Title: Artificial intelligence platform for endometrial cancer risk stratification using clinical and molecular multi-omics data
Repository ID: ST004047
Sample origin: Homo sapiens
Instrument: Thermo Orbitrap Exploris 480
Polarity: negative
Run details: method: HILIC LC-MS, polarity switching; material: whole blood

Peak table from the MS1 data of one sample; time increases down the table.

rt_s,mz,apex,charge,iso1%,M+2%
5,80.917,1.7e6,-,-,-
7,87.009,6.2e5,-,-,-
9,80.917,1.8e6,-,-,-
12,76.970,2.8e6,-,-,-
14,112.015,9.5e5,-,-,-
16,101.061,8.4e5,1,8,-
17,98.025,7.4e5,-,-,-
18,118.927,8.0e5,-,-,-
18,132.923,7.1e5,-,-,-
19,80.917,1.8e6,-,-,-
20,296.085,2.1e6,-,-,-
20,297.084,1.4e6,-,-,-
20,72.009,6.2e5,-,-,-
21,192.032,6.1e6,-,-,-
21,298.943,5.4e6,-,-,-
21,165.021,5.1e6,-,-,-
21,280.113,4.7e6,-,-,-
21,448.934,4.3e6,-,-,-
22,556.983,7.0e6,-,-,-
22,277.148,5.7e6,-,-,-
22,162.954,4.3e6,-,-,-
22,117.021,2.5e6,-,-,-
22,278.156,7.8e6,-,-,-
22,245.012,7.2e6,-,-,-
22,335.023,6.4e6,-,-,-
22,349.038,6.0e6,-,-,-
22,194.036,5.3e6,-,-,-
22,227.038,5.2e6,-,-,-
22,135.045,4.5e6,-,-,-
22,119.025,4.5e6,-,-,-
22,244.005,4.0e6,-,-,-
22,123.045,3.8e6,-,-,-
22,84.991,2.8e6,-,-,-
23,377.070,7.2e6,-,-,-
23,346.975,5.4e6,-,-,-
23,451.070,5.2e6,-,-,-
23,421.226,4.9e6,-,-,-
23,383.044,4.1e6,-,-,-
23,122.069,3.7e6,-,-,-
23,251.012,2.6e6,-,-,-
24,199.881,6.9e6,-,-,-
24,216.981,5.1e6,-,-,-
24,135.971,4.4e6,-,-,-
24,351.054,7.7e6,-,-,-
24,381.232,7.2e6,-,-,-
24,351.018,4.7e6,-,-,-
24,505.336,4.0e6,-,-,-
24,226.735,2.6e6,-,-,-
25,233.012,6.8e6,-,-,-
26,495.279,7.5e6,-,-,-
26,365.142,6.6e6,-,-,-
26,603.152,5.3e6,-,-,-
26,757.306,4.7e6,-,-,-
26,274.039,4.3e6,-,-,-
26,259.028,6.2e6,-,-,-
26,157.087,5.4e6,-,-,-
27,604.166,6.4e6,-,-,-
27,582.183,6.3e6,-,-,-
27,226.830,4.7e6,-,-,-
27,759.320,3.8e6,-,-,-
28,242.024,6.6e6,-,-,-
28,264.934,5.1e6,-,-,-
28,765.370,3.9e6,-,-,-
28,767.385,4.4e6,-,-,-
28,101.061,2.0e6,-,-,-
28,201.017,1.7e6,-,-,-
28,95.025,1.7e6,-,-,-
29,156.067,5.3e6,-,-,-
29,393.174,3.5e6,-,-,-
29,537.325,2.7e6,-,-,-
30,82.954,7.3e6,-,-,-
30,509.294,4.2e6,-,-,-
30,84.951,2.1e6,-,-,-
30,467.084,2.0e6,-,-,-
30,91.030,5.9e6,-,-,-
30,142.051,5.2e6,-,-,-
30,499.144,4.6e6,-,-,-
30,488.153,3.8e6,1,51,-
30,515.118,3.1e6,-,-,-
30,480.162,2.9e6,-,-,-
30,71.050,2.7e6,-,-,-
30,555.299,2.7e6,-,-,-
30,753.333,2.2e6,-,-,-
30,132.057,1.5e6,-,-,-
30,215.013,1.2e6,-,-,-
30,246.064,1.1e6,-,-,-
31,296.981,5.0e6,-,-,-
31,107.025,2.8e6,-,-,-
31,751.319,2.5e6,-,-,-
31,523.310,2.4e6,-,-,-
31,369.189,2.1e6,-,-,-
31,308.138,1.7e6,-,-,-
32,207.012,6.1e6,-,-,-
32,232.078,4.6e6,-,-,-
32,202.051,3.6e6,-,-,-
32,267.015,3.5e6,-,-,-
32,224.971,3.5e6,-,-,-
32,427.180,3.3e6,-,-,-
32,553.320,2.9e6,-,-,-
32,232.050,1.3e6,-,-,-
32,227.997,6.9e6,-,-,-
32,550.293,2.8e6,-,-,-
32,248.133,2.8e6,-,-,-
32,501.160,1.9e6,-,-,-
32,387.164,1.8e6,-,-,-
32,223.207,8.1e5,-,-,-
33,410.164,7.7e6,1,21,-
33,434.237,2.4e6,-,-,-
33,110.976,2.1e6,-,-,-
33,468.131,1.5e6,-,-,-
33,351.185,1.5e6,-,-,-
33,181.052,1.4e6,-,-,-
33,280.566,1.3e6,-,-,-
33,169.052,1.2e6,-,-,-
33,157.052,9.0e5,-,-,-
33,265.217,7.5e5,-,-,-
34,313.119,4.7e6,-,-,-
34,498.178,4.2e6,-,-,-
34,410.237,3.9e6,-,-,-
34,376.115,2.1e6,-,-,-
34,514.152,1.8e6,-,-,-
34,783.381,8.9e5,-,-,-
34,256.029,6.4e6,-,-,-
34,146.966,4.2e6,-,-,-
34,390.269,3.6e6,-,-,-
34,307.028,2.4e6,-,-,-
34,430.199,2.0e6,-,-,-
34,425.200,1.8e6,-,-,-
34,383.044,1.7e6,-,-,-
34,539.305,1.3e6,-,-,-
34,162.940,8.1e5,-,-,-
35,144.992,3.7e6,-,-,-
35,525.289,1.9e6,-,-,-
35,387.185,1.2e6,-,-,-
35,156.997,5.7e6,-,-,-
35,499.087,4.7e6,-,-,-
35,204.981,3.9e6,-,-,-
35,137.025,3.4e6,-,-,-
35,461.633,2.4e6,-,-,-
35,360.221,2.4e6,-,-,-
35,471.206,2.3e6,-,-,-
35,301.130,2.3e6,-,-,-
35,249.018,2.0e6,-,-,-
35,187.042,2.0e6,-,-,-
35,299.133,2.0e6,-,-,-
36,426.144,7.2e6,2,43,-
36,474.109,6.0e6,2,43,-
36,266.551,5.9e6,2,27,-
36,420.143,5.9e6,2,34,-
36,483.113,5.8e6,-,-,-
36,272.551,5.0e6,-,-,-
36,472.119,4.9e6,-,-,-
36,477.113,4.3e6,-,-,-
36,229.054,3.9e6,-,-,-
36,468.109,3.5e6,-,-,-
36,529.088,3.0e6,-,-,-
36,831.312,2.5e6,-,-,-
36,337.148,2.3e6,-,-,-
36,686.198,2.2e6,-,-,-
36,92.025,1.7e6,-,-,-
36,115.043,1.3e6,-,-,-
36,391.358,1.2e6,-,-,-
37,179.035,4.0e6,-,-,-
37,457.128,3.8e6,-,-,-
37,353.343,1.1e6,-,-,-
37,94.981,9.5e5,-,-,-
38,353.180,3.8e6,-,-,-
38,287.612,6.0e6,-,-,-
38,293.959,3.3e6,-,-,-
38,357.280,3.1e6,-,-,-
38,464.154,1.3e6,-,-,-
39,228.045,5.4e6,-,-,-
40,435.252,7.7e6,-,-,-
40,295.264,7.2e6,-,-,-
40,299.061,4.9e6,-,-,-
40,381.338,7.3e6,-,-,-
40,325.184,6.6e6,-,-,-
40,70.313,6.5e6,-,-,-
40,443.175,5.9e6,-,-,-
40,369.154,5.1e6,-,-,-
40,499.087,5.1e6,-,-,-
40,431.353,4.9e6,-,-,-
40,321.244,4.3e6,-,-,-
40,227.997,3.9e6,-,-,-
40,315.041,3.6e6,-,-,-
40,367.174,2.4e6,-,-,-
41,419.353,7.4e6,-,-,-
41,293.179,5.5e6,-,-,-
41,435.385,3.9e6,-,-,-
41,240.083,3.3e6,-,-,-
42,275.202,7.7e6,-,-,-
42,293.212,5.9e6,-,-,-
42,107.050,4.4e6,-,-,-
42,433.369,4.4e6,-,-,-
42,339.200,4.3e6,-,-,-
42,80.965,6.7e6,-,-,-
42,79.958,3.6e6,-,-,-
42,399.149,2.8e6,-,-,-
43,229.012,4.5e6,-,-,-
43,367.216,4.5e6,-,-,-
43,122.976,3.5e6,-,-,-
44,123.045,3.4e6,-,-,-
44,375.185,5.1e6,-,-,-
44,450.135,2.9e6,-,-,-
44,379.216,2.2e6,-,-,-
44,565.284,2.0e6,-,-,-
44,452.383,1.9e6,-,-,-
45,221.155,2.9e6,-,-,-
45,192.946,7.7e6,-,-,-
45,561.489,7.7e6,-,-,-
45,183.103,6.7e6,-,-,-
45,216.045,6.2e6,-,-,-
45,411.348,5.2e6,-,-,-
45,78.916,4.7e6,-,-,-
45,409.333,3.8e6,-,-,-
45,193.123,3.0e6,-,-,-
45,195.139,2.7e6,-,-,-
46,311.223,7.8e6,-,-,-
46,453.359,7.8e6,-,-,-
46,471.349,7.7e6,1,38,-
46,213.150,6.9e6,-,-,-
46,449.329,6.9e6,-,-,-
46,167.108,6.8e6,-,-,-
46,579.499,6.3e6,-,-,-
46,569.479,5.5e6,-,-,-
46,507.370,5.2e6,-,-,-
46,241.181,5.1e6,-,-,-
46,327.218,5.1e6,-,-,-
46,479.339,5.1e6,-,-,-
46,607.457,4.7e6,-,-,-
46,327.181,4.3e6,-,-,-
46,215.165,4.2e6,-,-,-
46,461.363,4.2e6,-,-,-
46,407.317,4.0e6,-,-,-
46,487.343,3.8e6,-,-,-
46,329.234,3.8e6,-,-,-
46,403.359,3.5e6,-,-,-
46,479.375,3.2e6,-,-,-
46,401.343,3.1e6,-,-,-
46,407.280,3.0e6,-,-,-
46,347.296,2.9e6,-,-,-
46,395.317,2.8e6,-,-,-
46,459.348,2.7e6,-,-,-
46,436.352,2.7e6,-,-,-
46,515.411,2.4e6,-,-,-
46,287.223,2.0e6,-,-,-
47,792.555,5.6e6,1,41,-
47,770.570,5.4e6,-,-,-
47,838.558,4.0e6,-,-,-
47,884.483,3.4e6,-,-,-
47,740.524,3.4e6,-,-,-
47,587.432,3.1e6,-,-,-
47,794.571,3.0e6,-,-,-
47,861.484,2.7e6,-,-,-
47,602.844,2.5e6,-,-,-
47,128.072,2.5e6,-,-,-
47,441.359,2.4e6,-,-,-
47,83.014,1.5e6,-,-,-
47,868.608,6.4e6,-,-,-
47,608.843,2.7e6,-,-,-
47,863.485,2.7e6,-,-,-
47,1038.810,2.6e6,-,-,-
47,697.481,1.7e6,-,-,-
47,756.556,1.3e6,-,-,-
48,1036.794,2.7e6,-,-,-
48,331.061,2.6e6,-,-,-
48,241.218,2.6e6,-,-,-
48,267.233,2.4e6,-,-,-
48,226.068,7.2e5,-,-,-
49,327.233,6.6e6,1,27,-
49,329.249,2.5e6,-,-,-
49,200.174,1.3e6,-,-,-
49,301.217,1.1e6,-,-,-
49,310.283,9.3e5,-,-,-
49,226.190,7.1e5,-,-,-
49,363.252,2.8e6,-,-,-
49,337.237,2.4e6,-,-,-
49,361.236,2.3e6,-,-,-
49,254.592,1.5e6,-,-,-
49,331.265,1.5e6,-,-,-
49,583.470,1.0e6,-,-,-
49,308.268,9.9e5,-,-,-
49,270.252,9.4e5,-,-,-
49,189.034,8.9e5,-,-,-
50,100.004,3.9e6,-,-,-
50,386.172,1.2e6,-,-,-
50,624.857,1.1e6,2,78,-
50,300.263,5.7e5,-,-,-
51,184.823,2.2e6,-,-,-
51,140.986,1.8e6,-,-,-
51,255.215,1.6e6,-,-,-
51,433.295,1.3e6,-,-,-
51,198.799,1.1e6,-,-,-
51,254.073,8.3e5,-,-,-
51,429.195,8.2e5,-,-,-
51,99.009,3.1e6,-,-,-
51,180.827,2.8e6,-,-,-
51,240.075,1.5e6,-,-,-
51,431.278,1.3e6,-,-,-
51,187.042,1.1e6,-,-,-
51,208.029,8.8e5,-,-,-
51,243.018,6.8e5,-,-,-
52,247.072,4.6e6,2,29,-
52,182.825,3.9e6,-,-,-
52,388.188,1.5e6,-,-,-
52,391.226,1.3e6,-,-,-
52,143.072,7.5e5,-,-,-
52,540.264,7.2e5,-,-,-
52,102.064,6.6e5,-,-,-
53,315.127,1.6e6,-,-,-
53,395.190,1.4e6,-,-,-
53,230.964,1.2e6,-,-,-
53,232.962,1.1e6,-,-,-
53,233.057,1.1e6,-,-,-
53,312.227,7.2e5,-,-,-
53,211.059,1.9e6,-,-,-
53,398.172,1.3e6,-,-,-
53,80.921,1.1e6,-,-,-
53,493.158,1.1e6,-,-,-
53,431.138,8.6e5,-,-,-
53,232.011,8.4e5,-,-,-
54,115.004,2.4e6,-,-,-
54,333.186,2.1e6,-,-,-
54,247.083,1.4e6,-,-,-
54,284.223,9.3e5,-,-,-
54,439.147,8.2e5,-,-,-
54,568.467,8.2e5,-,-,-
54,237.150,8.1e5,-,-,-
54,170.127,7.7e5,-,-,-
54,200.797,6.7e5,-,-,-
55,281.101,6.1e6,1,15,-
55,360.197,1.8e6,-,-,-
55,453.232,1.8e6,1,30,-
55,335.075,1.5e6,-,-,-
55,188.112,1.4e6,-,-,-
55,319.228,8.4e5,-,-,-
55,312.172,7.7e5,-,-,-
55,321.243,7.6e5,-,-,-
55,172.142,7.5e5,-,-,-
55,309.207,7.3e5,-,-,-
55,99.926,6.7e5,-,-,-
55,340.997,2.5e6,-,-,-
55,583.256,1.6e6,-,-,-
55,431.211,1.4e6,-,-,-
55,305.180,1.3e6,-,-,-
55,297.075,1.2e6,-,-,-
55,562.492,1.0e6,-,-,-
55,296.231,9.3e5,-,-,-
55,151.026,7.3e5,-,-,-
55,551.305,6.3e5,-,-,-
55,225.039,6.1e5,-,-,-
55,314.242,6.0e5,-,-,-
56,399.185,4.6e6,-,-,-
56,233.067,2.7e6,-,-,-
56,267.085,1.4e6,-,-,-
56,482.295,1.4e6,-,-,-
56,442.191,6.2e5,-,-,-
57,221.131,4.1e6,-,-,-
57,552.274,3.5e6,1,36,-
57,177.034,2.3e6,-,-,-
57,309.171,1.8e6,-,-,-
57,342.994,1.6e6,-,-,-
57,153.019,1.5e6,-,-,-
57,496.274,1.4e6,-,-,-
57,375.184,1.2e6,-,-,-
57,128.993,8.7e5,-,-,-
57,479.374,8.0e5,-,-,-
57,144.046,6.0e5,-,-,-
57,549.289,5.4e5,-,-,-
57,149.003,5.4e5,-,-,-
57,187.134,7.8e6,1,10,-
57,143.108,5.6e6,-,-,-
57,192.946,5.4e6,-,-,-
57,178.055,4.7e6,-,-,-
57,528.273,4.4e6,1,30,-
57,477.396,3.5e6,-,-,-
57,315.254,2.3e6,-,-,-
57,437.150,2.2e6,-,-,-
57,148.956,2.1e6,-,-,-
57,267.197,1.9e6,-,-,-
57,395.317,1.5e6,-,-,-
57,163.077,1.4e6,-,-,-
57,313.120,1.0e6,-,-,-
57,270.955,1.0e6,-,-,-
57,381.138,9.8e5,-,-,-
57,462.367,9.0e5,-,-,-
57,562.418,6.2e5,-,-,-
58,167.108,4.1e6,-,-,-
58,401.201,4.0e6,1,27,-
58,327.218,3.9e6,1,18,-
58,241.181,3.7e6,1,23,-
58,561.488,2.6e6,-,-,-
58,71.050,1.4e6,-,-,-
58,395.154,1.3e6,-,-,-
58,236.105,1.1e6,-,-,-
58,151.007,9.4e5,-,-,-
58,479.411,8.5e5,-,-,-
58,221.083,8.1e5,-,-,-
58,463.379,8.1e5,-,-,-
58,173.046,6.3e5,-,-,-
